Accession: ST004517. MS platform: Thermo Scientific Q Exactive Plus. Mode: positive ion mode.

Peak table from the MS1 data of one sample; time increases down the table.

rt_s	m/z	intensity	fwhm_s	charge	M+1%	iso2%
716	647.373	6.9e5	3	-	-	-
716	614.103	6.0e5	3	-	-	-
716	603.348	6.0e5	2	-	-	-
716	110.522	4.7e5	7	-	-	-
716	688.345	4.5e5	4	2	59	-
717	357.279	1.6e6	4	-	-	-
718	661.624	4.8e5	5	-	-	-
718	97.425	1.9e6	3	-	-	-
718	343.295	1.9e6	3	-	-	-
718	693.391	1.6e6	5	-	-	-
718	514.358	9.5e5	6	-	-	-
718	672.887	8.4e5	6	-	-	-
718	710.401	7.5e5	7	-	-	-
718	636.116	6.1e5	6	-	-	-
718	538.620	5.2e5	3	-	-	-
719	691.403	1.7e6	5	-	-	-
719	607.006	1.6e6	4	-	-	-
719	683.384	5.7e5	5	-	-	-
719	672.059	5.1e5	5	-	-	-
719	705.650	4.8e5	5	-	-	-
719	702.406	4.8e5	9	-	-	-
720	391.284	3.6e6	3	1	29	-
720	355.263	1.8e6	2	-	-	-
720	313.237	1.1e6	5	-	-	-
720	679.397	1.0e6	5	-	-	-
721	694.399	6.5e5	9	-	-	-
722	99.013	7.3e5	3	-	-	-
722	440.285	4.9e5	8	-	-	-
722	424.305	4.8e5	3	-	-	-
722	485.268	2.1e6	2	-	-	-
722	338.217	1.5e6	5	-	-	-
722	101.060	4.3e5	14	-	-	-
723	426.306	1.7e6	5	1	23	-
723	371.258	7.9e5	5	-	-	-
723	409.279	6.0e5	5	-	-	-
723	676.385	5.6e5	5	-	-	-
723	435.311	4.8e5	3	-	-	-
724	676.133	5.3e5	2	-	-	-
725	288.253	3.3e6	4	-	-	-
725	357.278	2.1e6	4	-	-	-
725	135.080	1.5e6	5	1	11	-
725	385.310	3.4e6	3	1	29	-
725	544.304	1.9e6	2	-	-	-
725	421.331	1.2e6	3	1	28	-
725	675.368	5.7e5	5	-	-	-
725	501.350	5.4e5	3	-	-	-
725	704.384	4.6e5	5	3	89	-
725	523.363	4.5e5	4	-	-	-
725	367.299	4.5e5	4	-	-	-
726	273.185	4.0e6	3	2	31	-
726	498.363	9.3e5	7	1	34	-
727	302.215	2.7e6	2	1	15	-
727	583.255	1.2e6	3	1	35	-
728	254.248	5.6e5	2	-	-	-
728	673.340	4.6e5	8	-	-	-
729	297.185	2.4e6	2	2	40	-
729	607.300	5.7e5	7	2	74	-
729	629.313	5.2e5	8	-	-	-
729	410.274	4.8e5	5	-	-	-
730	370.205	1.1e6	3	-	-	-
730	401.341	4.5e5	3	-	-	-
730	481.298	4.4e5	3	-	-	-
731	375.289	3.3e6	3	-	-	-
731	332.316	2.4e6	3	-	-	-
731	110.522	1.1e6	12	-	-	-
732	99.014	1.0e6	12	-	-	-
732	324.235	1.0e6	4	-	-	-
732	563.275	6.1e5	2	-	-	-
732	353.247	5.9e5	5	-	-	-
732	585.288	5.3e5	5	-	-	-
733	815.565	3.5e6	2	1	66	-
733	832.593	1.7e6	2	-	-	-
733	91.054	1.6e6	4	-	-	-
733	119.085	1.5e6	3	-	-	-
733	319.190	1.5e6	3	-	-	-
733	389.268	1.3e6	5	-	-	-
733	431.276	1.1e6	5	-	-	-
733	128.062	8.5e5	3	-	-	-
733	159.117	8.0e5	2	-	-	-
733	816.452	6.2e5	6	-	-	-
733	131.085	5.5e5	4	-	-	-
733	95.085	5.5e5	4	-	-	-
733	118.065	5.3e5	3	-	-	-
733	700.796	5.1e5	3	-	-	-
733	673.842	4.7e5	6	-	-	-
733	100.076	4.5e5	79	-	-	-
734	640.397	3.7e6	3	2	79	-
734	92.844	3.0e6	3	-	-	-
734	90.951	2.8e6	3	-	-	-
734	92.731	2.2e6	3	-	-	-
734	504.240	2.1e6	6	1	31	46
734	463.213	1.9e6	5	1	20	-
734	436.254	1.8e6	3	2	64	-
734	337.252	1.7e6	3	-	-	-
734	105.070	1.4e6	5	-	-	-
734	246.121	1.2e6	5	-	-	-
734	92.843	1.1e6	3	-	-	-
734	145.101	1.1e6	3	-	-	-
734	750.417	1.1e6	4	-	-	-
734	761.422	9.8e5	3	-	-	-
734	772.430	8.4e5	3	-	-	-
734	794.442	7.0e5	5	-	-	-
734	107.085	6.9e5	4	-	-	-
734	83.060	6.8e5	5	-	-	-
734	753.428	6.0e5	3	-	-	-
734	143.085	5.1e5	3	-	-	-
735	200.237	2.3e6	5	-	-	-
735	717.396	1.3e6	4	-	-	-
735	90.839	1.1e6	4	-	-	-
735	783.436	6.8e5	5	-	-	-
736	695.132	1.5e6	2	-	-	-
736	432.310	1.4e6	2	-	-	-
736	684.126	1.0e6	2	-	-	-
736	705.887	7.9e5	2	-	-	-
736	673.370	7.7e5	5	1	43	-
736	728.152	6.7e5	3	-	-	-
736	466.316	5.5e5	5	-	-	-
736	450.321	1.7e6	4	-	-	-
736	256.263	1.6e6	3	-	-	-
736	847.454	9.5e5	2	-	-	-
736	833.114	7.7e5	6	-	-	-
736	384.220	7.7e5	5	-	-	-
736	683.874	7.3e5	3	2	104	-
736	662.113	7.2e5	3	-	-	-
736	639.848	6.7e5	3	2	79	-
736	673.120	6.6e5	3	-	-	-
736	424.290	5.8e5	4	-	-	-
736	662.364	4.9e5	3	-	-	-
737	803.428	8.9e5	4	-	-	-
737	788.419	8.8e5	5	3	96	-
737	832.444	5.5e5	4	-	-	-
738	744.392	1.0e6	4	3	105	-
738	759.068	8.7e5	3	3	117	-
738	773.743	8.3e5	3	3	114	-
738	409.162	6.0e5	3	-	-	-
738	121.065	4.6e5	5	-	-	-
738	607.080	4.4e5	3	-	-	-
739	332.316	1.3e6	4	-	-	-
739	302.269	1.2e6	2	-	-	-
739	715.043	1.1e6	3	3	122	-
739	729.718	9.9e5	3	3	117	-
739	172.169	7.0e5	2	-	-	-
739	401.342	6.3e5	2	-	-	-
740	399.325	2.5e6	3	-	-	-
740	417.336	2.3e6	3	1	31	-
740	244.263	2.0e6	4	-	-	-
740	339.268	2.0e6	2	-	-	-
740	685.692	1.7e6	3	3	86	-
740	488.245	1.6e6	3	-	-	-
740	671.016	1.5e6	3	3	105	-
740	431.276	1.2e6	4	1	34	-
740	529.271	1.2e6	3	-	-	-
740	700.366	1.1e6	4	3	128	-
740	304.284	9.3e5	3	-	-	-
740	572.400	8.2e5	7	1	34	-
740	453.357	6.9e5	3	-	-	-
740	475.339	6.5e5	2	-	-	-
740	258.279	6.4e5	5	-	-	-
740	435.346	6.4e5	6	-	-	-
740	602.447	5.5e5	5	-	-	-
740	953.480	5.3e5	3	2	94	-
740	734.379	5.3e5	3	3	128	-
740	295.227	5.0e5	4	-	-	-
740	111.522	4.6e5	9	-	-	-
740	558.421	4.1e6	7	1	34	8
740	656.341	1.2e6	3	3	99	-
740	641.666	9.1e5	3	3	97	-
740	909.455	8.2e5	4	2	92	-
740	931.468	8.1e5	3	2	93	-
740	690.686	7.1e5	3	-	-	-
740	705.027	6.1e5	5	3	89	-
740	442.319	5.7e5	5	2	52	-
740	675.677	5.6e5	5	3	115	-
740	719.702	5.6e5	3	3	132	-
740	486.345	5.0e5	5	2	49	-
740	464.332	4.9e5	5	-	-	-
740	508.358	4.9e5	5	2	49	-
740	530.371	4.8e5	3	-	-	-
741	249.149	1.4e6	3	-	-	-
741	267.159	1.3e6	3	-	-	-
741	541.394	1.2e6	7	1	30	-
741	865.429	1.1e6	3	2	89	-
741	453.306	1.1e6	6	1	21	-
741	887.442	1.0e6	4	2	103	-
741	612.315	9.4e5	2	-	-	-
741	626.990	7.2e5	2	3	104	-
741	661.336	5.4e5	3	-	-	-
741	646.326	4.7e5	2	3	90	-
742	777.377	1.6e6	4	2	78	-
742	799.390	1.6e6	4	2	85	-
742	821.403	1.3e6	4	2	90	-
742	843.417	1.2e6	4	2	94	-
742	534.345	1.1e6	4	1	36	-
742	582.965	7.9e5	2	-	-	-
742	481.298	7.0e5	6	-	-	-
742	568.289	6.6e5	3	-	-	-
742	383.331	5.7e5	6	-	-	-
742	115.095	4.4e5	91	-	-	-
743	99.512	2.5e6	18	-	-	-
743	733.351	1.9e6	4	2	80	-
743	755.364	1.8e6	3	2	79	-
743	595.144	4.0e6	3	1	33	-
743	612.171	3.0e6	2	1	32	-
743	689.325	2.7e6	4	2	63	-
743	711.338	2.3e6	3	2	77	-
743	577.133	1.2e6	2	-	-	-
743	149.023	9.7e5	6	-	-	-
743	344.643	9.1e5	3	2	44	-
743	762.354	8.7e5	4	2	69	-
743	784.367	7.1e5	3	2	64	-
743	690.090	6.7e5	2	-	-	-
743	806.379	6.6e5	3	2	68	-
743	214.253	6.4e5	7	-	-	-
743	658.799	5.6e5	4	-	-	-
743	193.049	5.0e5	8	-	-	-
743	680.811	4.7e5	3	-	-	-
743	724.838	4.7e5	3	-	-	-
743	177.055	4.6e5	3	-	-	-
743	702.824	4.5e5	3	2	79	-
744	297.170	3.8e6	4	2	34	-
744	667.312	2.5e6	4	2	71	-
744	645.299	2.3e6	3	2	75	-
744	615.315	2.0e6	3	1	39	-
744	647.252	1.9e6	4	1	40	18
744	382.243	1.1e6	4	1	15	-
744	740.341	9.8e5	3	2	67	-
744	591.317	9.7e5	4	1	42	-
744	251.128	9.3e5	3	-	-	-
744	718.327	9.1e5	3	2	70	-
744	303.169	8.8e5	4	-	-	-
744	324.130	8.1e5	4	2	36	-
744	286.274	5.0e5	8	-	-	-
744	498.327	5.0e5	5	-	-	-
744	180.102	5.0e5	4	-	-	-
744	636.785	4.9e5	3	2	69	-
745	470.384	2.2e6	6	1	33	-
745	623.285	1.7e6	4	2	70	-
745	696.314	9.1e5	4	2	86	-
745	1052.432	8.9e5	3	-	-	-
745	1096.459	8.4e5	3	1	52	-
745	674.301	8.1e5	3	2	70	-
745	652.288	6.9e5	4	2	71	-
746	656.197	1.4e6	3	1	39	-
746	964.380	1.4e6	3	-	-	-
746	639.170	1.4e6	3	-	-	-
746	920.354	1.2e6	3	1	48	-
746	832.301	1.1e6	4	1	42	-
746	601.272	9.8e5	4	2	61	-
746	579.259	9.8e5	2	-	-	-
746	788.275	9.6e5	3	1	52	-
746	1008.406	9.5e5	3	1	59	-
746	744.249	8.9e5	3	-	-	-
746	621.160	8.7e5	2	-	-	-
746	410.238	8.4e5	4	-	-	-
746	264.132	8.3e5	2	-	-	-
746	258.279	6.4e5	6	-	-	-
746	661.152	5.9e5	2	-	-	-
746	630.276	5.4e5	3	2	64	-
746	705.179	4.5e5	2	-	-	-
747	633.356	1.7e6	2	-	-	-
747	876.328	1.1e6	4	1	55	-
747	358.295	2.7e6	3	1	22	-
747	298.274	1.4e6	3	1	20	-
747	258.134	5.1e5	3	-	-	-
748	324.235	8.5e5	3	-	-	-
748	272.295	7.4e5	3	-	-	-
748	342.373	5.6e5	2	-	-	-
748	130.522	5.5e5	42	-	-	-
749	453.357	1.2e6	3	-	-	-
749	343.263	1.0e6	3	-	-	-
749	341.259	1.0e6	3	-	-	-
750	453.336	2.1e6	3	1	30	-
750	437.193	2.0e6	3	-	-	-
750	435.326	1.2e6	2	-	-	-
750	135.080	4.5e5	4	-	-	-
751	484.348	2.4e6	5	1	24	-
751	110.522	2.2e6	26	-	-	-
751	392.278	1.5e6	3	1	31	-
751	330.246	7.8e5	4	-	-	-
751	315.253	6.2e5	2	-	-	-
751	467.321	6.1e5	5	-	-	-
751	297.242	5.8e5	3	-	-	-
751	396.259	2.8e6	4	1	24	-
751	556.405	1.2e6	6	1	27	-
751	111.968	7.2e5	45	-	-	-
751	486.230	5.5e5	2	-	-	-
751	418.225	5.0e5	2	-	-	-
751	426.267	4.7e5	2	-	-	-
753	299.258	1.0e6	2	-	-	-
753	331.002	8.7e5	5	-	-	-
753	317.269	6.5e5	2	-	-	-
753	131.974	5.5e5	44	-	-	-
753	98.984	4.7e5	4	-	-	-
754	286.310	2.7e6	4	1	18	-
754	346.331	2.6e6	3	1	20	-
754	327.008	2.5e6	5	1	10	102
754	141.959	2.3e6	34	-	-	-
754	389.268	4.7e5	4	-	-	-
754	484.363	1.2e6	3	-	-	-
754	431.315	1.1e6	3	1	31	-
754	468.316	9.1e5	5	1	24	-
754	255.195	5.5e5	4	-	-	-
754	581.405	4.7e5	4	2	66	-
755	375.289	4.0e6	2	1	30	-
755	99.014	1.6e6	44	-	-	-
755	448.251	1.4e6	3	1	28	-
755	371.326	1.2e6	3	-	-	-
755	419.352	6.8e5	3	-	-	-
755	258.279	6.7e5	4	-	-	-
755	409.342	6.5e5	2	-	-	-
755	339.268	6.1e5	2	-	-	-
755	559.392	5.9e5	4	2	50	-
755	401.341	5.7e5	4	-	-	-
755	390.357	4.9e5	4	-	-	-
755	332.316	4.5e5	3	-	-	-
755	537.379	4.5e5	5	2	78	-
756	515.366	5.8e5	5	2	49	-
756	440.337	4.5e5	4	-	-	-
756	328.248	4.3e5	4	-	-	-
757	453.347	3.4e6	2	1	30	7
757	264.132	2.9e6	3	2	28	-
757	255.127	1.8e6	2	-	-	-
757	355.263	1.5e6	3	-	-	-
757	486.230	1.4e6	3	1	25	-
757	417.336	9.9e5	3	1	30	-
757	449.327	7.8e5	5	2	45	-
757	265.132	7.5e5	2	-	-	-
757	234.613	6.9e5	2	-	-	-
757	493.353	6.2e5	4	2	63	-
757	471.340	5.7e5	5	2	68	-
757	427.314	5.1e5	5	2	34	-
757	527.256	4.6e5	2	-	-	-
758	360.311	3.0e6	2	1	17	-
758	376.259	1.8e6	3	1	22	-
758	316.285	5.9e5	3	-	-	-
758	396.311	1.1e6	2	1	26	-
758	437.348	6.2e5	2	-	-	-
758	704.514	4.5e5	5	1	35	-
759	376.306	3.9e6	3	-	-	-
759	660.488	5.0e5	5	1	38	-
759	749.706	4.5e5	5	3	107	-
760	286.274	2.4e6	3	1	17	-
760	630.442	7.9e5	9	1	38	-
761	490.170	2.1e6	2	-	-	-
761	473.144	1.2e6	2	1	27	-
761	200.996	1.1e6	23	-	-	-
761	448.251	9.9e5	3	-	-	-
761	138.995	9.7e5	24	-	-	-
761	152.995	6.3e5	57	-	-	-
762	89.507	4.2e6	41	-	-	-
762	482.332	8.3e5	5	-	-	-
763	165.076	2.8e6	3	-	-	-
763	91.054	2.7e6	4	-	-	-
763	714.492	2.5e6	3	1	38	-
763	458.253	1.7e6	3	-	-	-
763	264.587	1.3e6	3	-	-	-
763	599.436	1.3e6	6	1	48	-
763	256.582	1.1e6	4	-	-	-
763	542.353	8.7e5	5	-	-	-
763	105.070	8.6e5	3	-	-	-
763	276.095	7.9e5	4	-	-	-
763	917.926	6.1e5	5	-	-	-
763	544.368	6.1e5	4	-	-	-
763	234.071	5.3e5	3	-	-	-
763	118.065	5.2e5	3	-	-	-
763	129.054	5.0e5	4	-	-	-
764	397.200	3.8e6	3	1	23	-
764	429.117	3.8e6	3	1	27	-
764	649.273	3.0e6	2	-	-	-
764	94.048	3.0e6	3	-	-	-
764	446.144	2.7e6	3	1	26	-
764	460.269	2.7e6	6	1	30	-
764	295.117	2.2e6	3	-	-	-
764	244.074	2.0e6	4	2	34	-
764	515.135	1.8e6	5	1	27	21
764	511.347	1.7e6	5	1	26	-
764	453.167	1.5e6	5	1	24	-
764	883.333	1.5e6	2	-	-	-
764	873.398	1.2e6	3	1	24	-
764	94.046	1.1e6	3	-	-	-
764	335.057	1.0e6	4	-	-	-
764	272.295	9.2e5	12	-	-	-
764	621.418	9.2e5	5	-	-	-
764	94.598	9.1e5	2	-	-	-
764	236.069	9.0e5	4	-	-	-
764	556.369	8.3e5	5	-	-	-
764	533.328	7.9e5	5	-	-	-
764	858.377	7.8e5	3	2	58	-
764	522.355	7.2e5	3	-	-	-
764	500.343	7.2e5	4	-	-	-
764	895.410	6.7e5	2	2	101	-
764	103.801	6.4e5	3	-	-	-
764	262.536	6.3e5	4	-	-	-
764	873.899	6.2e5	3	-	-	-
764	322.274	6.2e5	3	-	-	-
764	880.387	5.5e5	2	-	-	-
764	283.049	5.4e5	4	-	-	-
764	256.227	5.3e5	6	-	-	-
764	107.517	5.2e5	42	-	-	-
765	119.083	2.1e6	4	-	-	-
